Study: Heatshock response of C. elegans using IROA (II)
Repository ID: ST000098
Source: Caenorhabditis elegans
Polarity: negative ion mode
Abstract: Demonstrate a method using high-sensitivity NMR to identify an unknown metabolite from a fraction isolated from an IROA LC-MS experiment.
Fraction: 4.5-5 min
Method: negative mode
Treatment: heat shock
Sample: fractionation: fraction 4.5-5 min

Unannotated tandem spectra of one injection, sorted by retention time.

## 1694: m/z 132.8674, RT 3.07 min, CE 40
strong (>30%): 132.8675
weak (<5%): 71.0141 85.0660 87.0458 102.9891 107.0364

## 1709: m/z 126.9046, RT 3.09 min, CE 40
strong (>30%): 82.9896 126.9047
medium (5-30%): 83.0505 84.9853
weak (<5%): 80.9939 98.9849

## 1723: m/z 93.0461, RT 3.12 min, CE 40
strong (>30%): 93.0462
medium (5-30%): 66.0348

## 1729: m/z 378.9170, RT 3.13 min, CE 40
strong (>30%): 146.9608 174.9556
weak (<5%): 136.9095

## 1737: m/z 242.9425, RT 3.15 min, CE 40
strong (>30%): 146.9608
medium (5-30%): 118.9660 174.9556
weak (<5%): 147.9645 189.0081

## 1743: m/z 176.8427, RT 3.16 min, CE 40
strong (>30%): 118.9660 146.9608
medium (5-30%): 147.9644
weak (<5%): 148.9649

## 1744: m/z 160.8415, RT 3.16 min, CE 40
strong (>30%): 102.9891 130.9834 131.9841 160.8417
medium (5-30%): 70.9988 86.9941 103.9899 104.9866 114.9886 132.9804
weak (<5%): 57.0344 59.0135 73.0296 87.9947 94.9999 97.0664 103.9207 116.9864 117.0457 118.0296 150.1591 159.0640

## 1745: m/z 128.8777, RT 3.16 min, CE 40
strong (>30%): 61.9881 84.9853
medium (5-30%): 82.9896 126.9048 128.8778
weak (<5%): 83.0506 98.9849 116.9470 126.8807

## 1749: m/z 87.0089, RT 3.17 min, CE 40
strong (>30%): 60.9928 87.0090
medium (5-30%): 53.4685 54.2942 73.6426 75.1117

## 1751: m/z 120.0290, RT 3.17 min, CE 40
strong (>30%): 75.0362 76.0395
medium (5-30%): 61.9882 74.0327 103.0225 120.0284
weak (<5%): 61.9853 72.9929 73.0293 93.9263 94.0301 96.9463 102.0193

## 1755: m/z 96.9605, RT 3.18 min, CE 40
strong (>30%): 78.9591 96.9605

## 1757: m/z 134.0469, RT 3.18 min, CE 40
strong (>30%): 134.0468
medium (5-30%): 90.9249 92.0258 96.9700 107.0368
weak (<5%): 76.1007 87.0091 92.0509 104.9183

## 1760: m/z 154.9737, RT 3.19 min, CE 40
strong (>30%): 110.9844
medium (5-30%): 66.9943 108.9887 112.0338 154.9739
weak (<5%): 64.9987 89.0247

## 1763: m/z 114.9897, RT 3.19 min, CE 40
strong (>30%): 68.9955
medium (5-30%): 73.0295 84.9909 102.9892 112.9858
weak (<5%): 59.0136 69.0346 71.0503 98.0254 99.9263

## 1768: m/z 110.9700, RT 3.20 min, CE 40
strong (>30%): 68.9955
medium (5-30%): 66.9943 84.9909
weak (<5%): 78.9589

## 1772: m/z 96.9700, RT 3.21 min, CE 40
strong (>30%): 78.9591
medium (5-30%): 96.9699

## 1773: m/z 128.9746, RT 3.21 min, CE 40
strong (>30%): 61.9880 84.9852 126.9047
medium (5-30%): 82.9895 128.9746
weak (<5%): 83.0503 102.9891 116.9471

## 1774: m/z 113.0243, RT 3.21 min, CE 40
strong (>30%): 68.9955
medium (5-30%): 84.9909

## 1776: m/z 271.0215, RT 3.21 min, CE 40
strong (>30%): 78.9592 110.9853 126.9048 152.9954
medium (5-30%): 57.0346 82.9897 113.0248 114.9388 122.8939 126.9791 136.1069 151.0249 153.9982 226.0016
weak (<5%): 63.0699 81.8943 94.0403 102.8767 103.9206 111.8729 156.0423 158.9747

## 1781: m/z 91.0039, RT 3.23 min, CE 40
strong (>30%): 60.9930 89.0246
medium (5-30%): 68.5376 88.9885

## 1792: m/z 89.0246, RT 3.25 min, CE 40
strong (>30%): 60.9928 89.0247
weak (<5%): 52.9943 87.0090

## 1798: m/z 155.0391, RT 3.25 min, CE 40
strong (>30%): 110.9844 112.0338
medium (5-30%): 66.9943 108.9888 111.0304 155.0392
weak (<5%): 64.9986 88.9882 89.0247 130.0442

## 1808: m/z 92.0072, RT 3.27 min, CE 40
strong (>30%): 90.0290

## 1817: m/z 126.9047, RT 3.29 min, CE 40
strong (>30%): 82.9896 126.9047
medium (5-30%): 83.0503 84.9853
weak (<5%): 80.9939 98.9851

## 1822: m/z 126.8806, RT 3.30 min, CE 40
strong (>30%): 82.9895
medium (5-30%): 80.9939 83.0504 98.9849 126.8806
weak (<5%): 84.9853 99.0461

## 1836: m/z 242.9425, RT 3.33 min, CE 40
strong (>30%): 146.9608
medium (5-30%): 118.9660 174.9556
weak (<5%): 147.9643

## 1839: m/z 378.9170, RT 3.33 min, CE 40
strong (>30%): 146.9608 174.9556
weak (<5%): 175.9592

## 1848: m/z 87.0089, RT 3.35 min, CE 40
strong (>30%): 60.9928 87.0089
medium (5-30%): 68.0886 72.0184

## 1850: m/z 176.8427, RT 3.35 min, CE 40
strong (>30%): 118.9659 146.9608
weak (<5%): 147.9642 148.9652 176.8423

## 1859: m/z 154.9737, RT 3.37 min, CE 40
strong (>30%): 110.9844
medium (5-30%): 66.9943 108.9887 154.9738
weak (<5%): 64.9986 88.9883 89.0248

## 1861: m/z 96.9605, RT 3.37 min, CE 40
strong (>30%): 78.9590 96.9605

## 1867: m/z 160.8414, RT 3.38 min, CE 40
strong (>30%): 102.9892 130.9833 160.8416
medium (5-30%): 73.0293 86.9941 97.0664 103.9900 104.9867 114.9886 131.9840 132.9806
weak (<5%): 61.9883 68.9845 70.9987 78.9593 83.9997 85.0296 87.9951 97.0163 103.9207 115.9897

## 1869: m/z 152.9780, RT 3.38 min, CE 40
strong (>30%): 108.9887 110.9844
medium (5-30%): 64.9986 66.9943
weak (<5%): 152.9784

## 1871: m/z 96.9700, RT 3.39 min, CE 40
strong (>30%): 78.9591
medium (5-30%): 96.9700

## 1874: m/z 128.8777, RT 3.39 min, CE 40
strong (>30%): 61.9881 84.9853 126.9047
medium (5-30%): 82.9896 88.0406 126.8807 128.8779
weak (<5%): 98.9847 116.9473

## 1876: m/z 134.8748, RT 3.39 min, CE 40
strong (>30%): 132.8675
medium (5-30%): 90.9249 92.0258 92.9205
weak (<5%): 87.0089 89.0472 91.0509 92.0510 96.9700 107.0365

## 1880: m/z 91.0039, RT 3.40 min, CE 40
strong (>30%): 60.9929 88.9882 89.0247

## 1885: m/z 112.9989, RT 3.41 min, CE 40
strong (>30%): 68.9956
medium (5-30%): 84.9908
weak (<5%): 112.9990

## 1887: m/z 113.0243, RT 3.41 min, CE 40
strong (>30%): 68.9955
medium (5-30%): 84.9909
weak (<5%): 69.0345

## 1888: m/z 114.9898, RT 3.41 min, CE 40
strong (>30%): 68.9956
medium (5-30%): 84.9907 98.0254 99.9264 112.9857
weak (<5%): 59.0136 69.0346 69.9990 71.0502 72.0455 73.0294 102.9889

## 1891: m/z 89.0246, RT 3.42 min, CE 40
strong (>30%): 60.9928 89.0247
weak (<5%): 59.0135 68.0179

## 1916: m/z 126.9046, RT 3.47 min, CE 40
strong (>30%): 82.9895 126.9046
medium (5-30%): 84.9852
weak (<5%): 80.9936 83.0504 98.9852

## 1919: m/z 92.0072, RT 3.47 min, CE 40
strong (>30%): 63.8590 65.0142

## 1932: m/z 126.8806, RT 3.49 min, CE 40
strong (>30%): 82.9896
medium (5-30%): 80.9940 83.0503 84.9854 126.8808
weak (<5%): 98.9850

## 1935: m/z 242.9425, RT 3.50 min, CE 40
strong (>30%): 146.9608
medium (5-30%): 118.9660 174.9556
weak (<5%): 147.9641

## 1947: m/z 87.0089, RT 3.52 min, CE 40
strong (>30%): 60.9928 87.0090
medium (5-30%): 70.1282 77.0806

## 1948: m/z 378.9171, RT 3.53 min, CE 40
strong (>30%): 146.9609 174.9556

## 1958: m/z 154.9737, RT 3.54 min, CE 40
strong (>30%): 110.9844
medium (5-30%): 66.9943 108.9887 154.9737
weak (<5%): 64.9987 88.9882 89.0246

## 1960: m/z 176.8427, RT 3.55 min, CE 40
strong (>30%): 118.9659 146.9608
weak (<5%): 147.9642 176.8429

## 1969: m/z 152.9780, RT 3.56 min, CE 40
strong (>30%): 108.9887 110.9844
medium (5-30%): 64.9986 66.9943
weak (<5%): 152.9781

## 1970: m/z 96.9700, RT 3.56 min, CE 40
strong (>30%): 78.9591
medium (5-30%): 96.9700

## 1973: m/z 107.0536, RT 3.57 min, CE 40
strong (>30%): 76.0395
medium (5-30%): 64.9986 75.0364 87.9256 103.9206 107.0537
weak (<5%): 60.0442 65.0487

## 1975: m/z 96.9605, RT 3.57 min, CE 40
strong (>30%): 78.9591 96.9605

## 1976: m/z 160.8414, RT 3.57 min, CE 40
strong (>30%): 102.9890 104.9865 130.9833 131.9842 132.9806 160.8420
medium (5-30%): 70.9989 73.0296 86.9941 97.0665 103.9899 114.9885 115.9893 118.9923
weak (<5%): 76.1041 78.9591 79.9575 115.0764

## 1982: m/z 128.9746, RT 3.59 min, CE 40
strong (>30%): 61.9881 84.9853 126.9048
medium (5-30%): 82.9896 128.9747
weak (<5%): 83.0503 88.0407 98.9847 102.9891 126.9783

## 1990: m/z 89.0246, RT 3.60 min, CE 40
strong (>30%): 60.9928 89.0247
weak (<5%): 57.9393 65.9809 69.9484 71.0136

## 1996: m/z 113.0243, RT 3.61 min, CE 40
strong (>30%): 68.9955
medium (5-30%): 84.9909

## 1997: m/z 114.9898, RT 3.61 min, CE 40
strong (>30%): 68.9955
medium (5-30%): 84.9910 112.9858
weak (<5%): 59.0136 72.0455 98.0254 99.9264

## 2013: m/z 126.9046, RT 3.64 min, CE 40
strong (>30%): 82.9895 126.9047
medium (5-30%): 83.0504 84.9853
weak (<5%): 80.9941 98.9849

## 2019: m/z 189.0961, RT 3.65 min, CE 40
strong (>30%): 102.9491
medium (5-30%): 87.9255 100.9537 103.9206 146.9382
weak (<5%): 105.9361 111.0089 123.9459 127.0767

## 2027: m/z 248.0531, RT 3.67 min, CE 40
strong (>30%): 112.9857 180.0661
medium (5-30%): 72.0089 78.9593 93.0352 107.0505 119.0500 136.9096 136.9320 150.9531 154.9734 163.0397 164.0437 180.9230 181.0698 182.0740 202.0482 203.0524
weak (<5%): 68.9957 103.9206 114.0382 178.9487

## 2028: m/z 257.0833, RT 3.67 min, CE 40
strong (>30%): 102.9492 146.9383 189.0963
medium (5-30%): 74.0158 82.9895 87.9257 99.0553 100.9538 103.9205 126.9790 127.0768 128.9746 171.0664 172.0700 188.0931 211.0777
weak (<5%): 84.9854 114.0730 190.1025 210.0742

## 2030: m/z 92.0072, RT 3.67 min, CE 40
strong (>30%): 52.7648 53.5390 55.7390 66.5354 66.8895 69.9401
